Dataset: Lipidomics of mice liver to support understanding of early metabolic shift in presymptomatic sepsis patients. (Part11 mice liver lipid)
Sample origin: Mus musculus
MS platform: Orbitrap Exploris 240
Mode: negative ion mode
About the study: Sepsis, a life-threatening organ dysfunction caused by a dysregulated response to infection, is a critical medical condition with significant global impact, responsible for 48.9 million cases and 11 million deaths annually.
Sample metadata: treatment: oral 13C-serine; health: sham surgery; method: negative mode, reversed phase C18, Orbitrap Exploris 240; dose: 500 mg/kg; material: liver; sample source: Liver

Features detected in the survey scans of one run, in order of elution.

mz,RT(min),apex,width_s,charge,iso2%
904.509,10.96,1.1e5,13,-,-
868.485,10.96,6.9e4,12,-,-
1054.551,10.96,6.2e4,11,1,-
998.446,10.96,6.0e4,13,-,-
252.997,10.97,2.1e5,20,-,-
858.613,10.97,2.0e5,13,-,-
607.328,10.97,1.8e5,35,1,-
881.609,10.97,1.2e5,12,-,-
856.522,10.97,9.4e4,12,-,-
246.965,10.97,6.2e4,19,-,-
341.049,10.98,3.8e5,156,-,-
310.870,10.98,6.8e4,149,-,-
348.984,10.98,6.2e4,15,-,-
211.949,10.98,6.1e4,12,-,-
838.596,10.99,6.2e4,12,1,-
750.544,11.00,3.8e5,11,1,16
770.561,11.00,6.8e4,10,-,-
769.557,11.03,1.7e5,15,-,-
842.531,11.04,1.0e5,11,1,-
469.781,11.11,6.7e4,3,-,-
790.596,11.14,1.2e5,17,1,12
1025.161,11.14,8.7e4,24,-,-
1027.161,11.17,8.4e4,23,1,-
804.553,11.20,2.7e5,10,1,-
1026.162,11.20,9.1e4,24,-,-
844.606,11.20,6.9e4,17,-,-
869.610,11.21,1.5e5,12,-,-
868.607,11.25,2.7e5,13,-,-
977.153,11.39,1.2e5,11,1,72
743.139,11.40,1.0e5,11,1,-
988.047,11.45,6.7e4,11,-,-
378.858,11.47,6.8e4,124,-,-
840.612,11.53,7.9e4,15,-,-
800.341,11.53,6.9e4,11,1,-
777.563,11.55,7.4e4,12,-,-
780.554,11.57,2.7e5,13,1,18
802.338,11.59,5.9e4,11,-,-
844.607,11.71,3.3e5,13,1,-
792.554,11.71,3.0e5,11,1,18
218.817,11.71,6.2e4,24,-,-
1026.162,11.74,6.0e4,19,-,-
769.558,11.75,3.0e5,12,1,-
836.541,11.76,7.2e4,11,-,-
1025.161,11.77,6.8e4,17,-,-
1027.161,11.78,6.1e4,17,1,44
883.625,11.91,7.8e4,13,1,-
880.501,11.91,6.9e4,12,1,-
818.531,11.94,8.6e4,12,-,-
882.622,11.95,1.4e5,14,-,-
239.949,12.00,4.0e5,3,-,-
225.897,12.00,3.3e5,3,-,-
215.868,12.00,2.8e5,4,-,-
217.866,12.00,1.8e5,4,-,-
229.920,12.00,1.8e5,4,-,-
352.854,12.00,1.5e5,5,-,-
227.894,12.00,1.3e5,5,-,-
241.946,12.00,1.3e5,3,-,-
906.621,12.01,1.1e5,11,1,-
803.628,12.02,2.2e5,13,1,-
829.644,12.04,1.5e5,13,1,-
816.612,12.04,1.1e5,15,1,-
776.559,12.04,1.0e5,13,1,-
1012.201,12.06,9.3e4,11,1,71
1129.170,12.06,6.0e4,9,1,-
489.829,12.07,6.0e4,9,-,-
244.895,12.07,5.9e4,5,-,-
848.543,12.10,6.8e4,13,-,-
1011.199,12.11,8.8e4,12,-,-
700.804,12.13,5.9e4,123,-,-
806.592,12.15,1.9e5,14,-,-
807.595,12.20,8.9e4,16,-,-
297.869,12.20,6.2e4,116,-,-
1026.163,12.21,8.4e4,14,1,69
1025.162,12.22,7.9e4,13,-,-
205.840,12.28,2.9e5,149,-,-
207.837,12.28,2.7e5,148,-,-
352.854,12.28,7.7e4,4,-,-
242.898,12.28,6.3e4,94,-,-
219.892,12.28,6.0e4,29,-,-
209.834,12.30,1.0e5,18,-,-
228.846,12.30,6.6e4,32,-,-
554.869,12.37,6.3e4,90,-,-
446.846,12.38,6.1e4,130,1,-
294.885,12.40,1.6e5,173,-,-
434.872,12.44,1.4e5,151,-,-
586.821,12.44,6.2e4,38,-,-
204.957,12.45,6.6e4,134,-,-
1049.123,12.47,6.0e4,11,-,-
726.544,12.50,1.8e5,13,1,18
1046.124,12.51,1.8e5,11,1,64
1044.127,12.51,1.4e5,10,1,-
776.341,12.51,6.7e4,11,1,91
1036.095,12.51,5.8e4,11,-,-
1056.155,12.52,7.1e4,7,1,-
1054.159,12.52,5.9e4,12,1,-
855.659,12.53,2.5e5,13,1,-
900.594,12.53,1.8e5,17,1,19
962.563,12.53,8.5e4,16,1,-
1007.235,12.53,6.3e4,9,1,74
752.560,12.54,8.8e4,13,1,-
